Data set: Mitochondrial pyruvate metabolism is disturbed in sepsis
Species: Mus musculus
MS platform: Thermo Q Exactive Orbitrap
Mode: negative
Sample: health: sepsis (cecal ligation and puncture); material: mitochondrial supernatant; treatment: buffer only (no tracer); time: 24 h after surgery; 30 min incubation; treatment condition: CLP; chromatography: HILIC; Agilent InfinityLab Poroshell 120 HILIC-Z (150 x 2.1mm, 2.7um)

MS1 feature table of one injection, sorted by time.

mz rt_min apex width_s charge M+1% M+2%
284.241 26.04 3.4e5 24 - - -
415.353 26.04 3.1e5 17 - - -
366.190 26.04 3.0e5 24 - - -
160.893 26.05 4.4e5 86 - - -
175.910 26.05 3.6e5 55 - - -
182.155 26.05 3.1e5 19 - - -
330.183 26.05 3.0e5 12 - - -
274.201 26.05 3.0e5 18 - - -
335.252 26.06 7.1e5 16 - - -
469.364 26.08 4.2e5 45 - - -
178.911 26.08 3.6e5 60 - - -
260.165 26.08 3.5e5 21 - - -
172.909 26.08 3.2e5 44 - - -
281.175 26.08 2.9e5 10 - - -
397.233 26.09 3.7e5 30 - - -
248.165 26.09 3.4e5 56 - - -
327.191 26.09 3.3e5 9 - - -
299.185 26.09 3.1e5 7 - - -
99.009 26.10 7.2e5 3 - - -
237.136 26.10 5.3e5 29 - - -
354.226 26.11 7.8e6 20 1 20 -
386.272 26.12 4.1e6 12 1 11 -
385.305 26.12 3.4e6 33 1 22 -
393.347 26.13 3.6e5 28 - - -
271.202 26.13 3.4e5 20 - - -
485.195 26.13 3.0e5 7 - - -
187.134 26.14 8.5e5 15 - - -
492.344 26.15 3.1e5 37 - - -
283.103 26.16 2.5e6 116 - - -
314.232 26.16 8.3e5 46 - - -
255.179 26.16 4.8e5 32 - - -
257.194 26.16 3.4e5 16 - - -
167.144 26.16 3.0e5 15 - - -
350.195 26.17 4.3e5 109 - - -
185.118 26.18 3.5e5 12 - - -
397.269 26.18 3.0e5 13 - - -
239.067 26.19 2.7e6 12 - - -
326.196 26.19 2.1e6 140 1 23 -
365.243 26.19 1.9e6 22 1 22 -
313.164 26.19 3.1e5 10 - - -
359.209 26.20 4.3e5 17 - - -
354.263 26.20 3.1e5 14 - - -
346.258 26.20 4.0e5 17 - - -
396.257 26.20 3.5e5 5 - - -
163.061 26.20 3.1e5 20 - - -
322.195 26.20 2.9e5 5 - - -
335.232 26.21 5.9e5 51 - - -
303.227 26.21 3.4e5 17 - - -
167.071 26.22 3.5e5 18 - - -
224.075 26.22 3.3e5 12 - - -
279.207 26.23 1.5e6 27 - - -
395.254 26.23 1.2e6 14 - - -
381.310 26.23 3.4e5 16 - - -
240.070 26.24 3.3e5 9 - - -
255.171 26.25 3.9e5 42 - - -
383.253 26.26 5.1e6 21 1 24 -
140.108 26.26 2.2e6 22 - - -
236.105 26.26 1.4e6 12 - - -
368.315 26.26 6.1e5 19 - - -
296.131 26.26 4.9e5 22 - - -
220.146 26.26 4.5e5 12 - - -
384.201 26.26 4.0e5 22 - - -
221.154 26.27 9.1e5 12 - - -
143.127 26.27 4.6e5 14 - - -
98.025 26.27 3.4e5 21 - - -
416.021 26.28 1.5e6 17 - - -
315.191 26.28 7.2e5 23 - - -
366.238 26.28 3.0e5 9 - - -
326.232 26.29 8.3e6 21 1 18 -
221.165 26.29 3.1e5 11 - - -
368.279 26.29 3.0e5 25 - - -
224.129 26.30 3.5e6 25 1 12 -
323.232 26.30 3.1e6 22 1 20 -
194.155 26.30 8.6e5 21 - - -
351.227 26.30 5.0e5 85 - - -
134.025 26.30 3.1e5 6 - - -
266.212 26.31 4.4e6 17 - - -
296.204 26.31 4.0e5 27 - - -
207.051 26.31 3.0e5 10 - - -
280.210 26.31 2.9e5 11 - - -
381.238 26.35 6.9e5 110 - - -
309.169 26.35 6.0e5 14 - - -
375.177 26.35 3.1e5 9 - - -
250.180 26.36 1.2e6 41 - - -
358.241 26.36 3.4e5 14 - - -
205.123 26.36 3.0e5 13 - - -
236.129 26.37 4.0e6 21 1 14 -
250.144 26.37 1.2e6 51 - - -
363.227 26.37 1.1e6 20 - - -
174.113 26.37 7.6e5 157 - - -
264.160 26.37 6.7e5 55 - - -
167.108 26.37 4.1e5 27 - - -
387.248 26.37 3.8e5 14 - - -
419.104 26.37 3.5e5 33 - - -
225.160 26.37 3.4e5 13 - - -
285.262 26.37 3.1e5 6 - - -
130.087 26.37 3.1e5 2 - - -
357.209 26.38 3.4e5 14 - - -
210.186 26.39 3.4e5 9 - - -
401.337 26.39 3.2e5 11 - - -
227.176 26.40 1.6e6 15 - - -
298.220 26.41 3.9e5 17 - - -
239.165 26.42 5.8e5 21 - - -
183.186 26.43 1.6e6 13 - - -
296.222 26.43 6.6e5 15 - - -
240.132 26.43 6.5e5 13 - - -
284.241 26.43 3.3e5 10 - - -
405.274 26.43 3.0e5 16 - - -
118.927 26.43 3.0e5 11 - - -
251.176 26.43 4.4e5 18 - - -
309.253 26.43 4.2e5 14 - - -
365.279 26.43 3.9e5 29 - - -
254.212 26.44 5.5e5 17 - - -
181.171 26.44 3.5e5 11 - - -
425.301 26.44 2.9e5 4 - - -
239.128 26.45 4.4e6 13 - - -
99.926 26.45 3.4e6 279 - - -
113.022 26.45 2.7e6 42 - - -
195.139 26.45 1.1e6 13 - - -
368.152 26.45 1.1e6 37 - - -
238.181 26.45 8.2e5 35 - - -
367.222 26.45 4.1e5 81 - - -
449.265 26.45 3.5e5 18 - - -
182.155 26.45 3.3e5 11 - - -
148.062 26.45 3.2e5 11 - - -
86.061 26.45 2.9e5 10 - - -
343.258 26.46 6.5e6 25 - - -
325.248 26.46 5.3e5 36 - - -
131.071 26.46 3.4e5 13 - - -
326.159 26.46 3.0e5 10 - - -
388.316 26.47 6.6e5 7 - - -
435.285 26.47 4.5e5 17 - - -
538.386 26.47 4.1e5 13 - - -
312.236 26.47 3.5e5 11 - - -
409.342 26.47 3.1e5 11 - - -
200.093 26.47 3.0e5 10 - - -
371.253 26.48 7.1e6 18 - - -
427.280 26.48 4.5e6 17 - - -
594.412 26.48 3.5e5 8 - - -
353.315 26.48 3.3e5 6 - - -
413.337 26.49 1.3e6 35 1 23 -
382.222 26.49 5.5e5 132 - - -
334.201 26.49 4.4e5 119 - - -
377.243 26.49 4.2e5 18 - - -
167.071 26.49 3.6e5 4 - - -
372.249 26.49 3.2e5 4 - - -
116.921 26.50 4.7e6 207 - - -
311.233 26.50 1.7e6 25 - - -
344.261 26.50 1.2e6 25 - - -
341.214 26.50 1.2e6 59 - - -
128.950 26.50 1.0e6 178 - - -
236.165 26.50 8.9e5 56 - - -
453.369 26.50 7.4e5 13 - - -
316.167 26.50 6.1e5 17 - - -
412.269 26.50 5.0e5 24 - - -
259.181 26.50 4.9e5 19 - - -
370.167 26.50 4.6e5 17 - - -
251.152 26.50 4.2e5 15 - - -
396.311 26.50 4.2e5 11 - - -
116.928 26.51 9.4e6 82 - - -
113.926 26.51 2.2e6 198 - - -
306.170 26.51 2.1e6 17 1 16 -
299.233 26.51 1.8e6 22 1 17 -
181.009 26.51 1.5e6 23 - - -
372.257 26.51 1.5e6 18 - - -
117.919 26.51 1.3e6 159 - - -
428.284 26.51 1.1e6 15 - - -
99.006 26.51 8.4e5 32 - - -
391.258 26.51 5.6e5 15 - - -
399.249 26.51 5.4e5 75 - - -
319.214 26.51 5.3e5 24 - - -
496.338 26.51 5.2e5 16 - - -
279.178 26.51 4.8e5 15 - - -
359.289 26.51 4.7e5 13 - - -
380.206 26.51 3.9e5 83 - - -
293.222 26.51 3.4e5 18 - - -
230.175 26.51 2.9e5 7 - - -
240.196 26.52 6.2e5 18 - - -
407.254 26.52 5.8e5 19 - - -
246.980 26.52 5.3e5 18 - - -
395.327 26.52 4.3e5 13 - - -
235.017 26.52 3.9e5 10 - - -
432.322 26.52 3.8e5 46 - - -
269.186 26.53 5.7e6 16 1 14 -
328.211 26.53 4.5e6 29 - - -
132.923 26.53 4.1e6 183 - - -
308.146 26.53 1.6e6 34 - - -
216.160 26.53 1.5e6 14 - - -
185.043 26.53 8.3e5 29 - - -
379.331 26.53 8.1e5 10 - - -
413.264 26.53 5.4e5 50 - - -
133.924 26.53 5.0e5 80 - - -
499.375 26.53 4.7e5 9 - - -
347.209 26.53 4.3e5 15 - - -
414.369 26.53 4.2e5 34 - - -
309.181 26.53 4.1e5 17 - - -
298.162 26.53 4.0e5 9 - - -
455.275 26.53 4.0e5 20 - - -
403.236 26.53 3.5e5 12 - - -
393.238 26.53 3.4e5 5 - - -
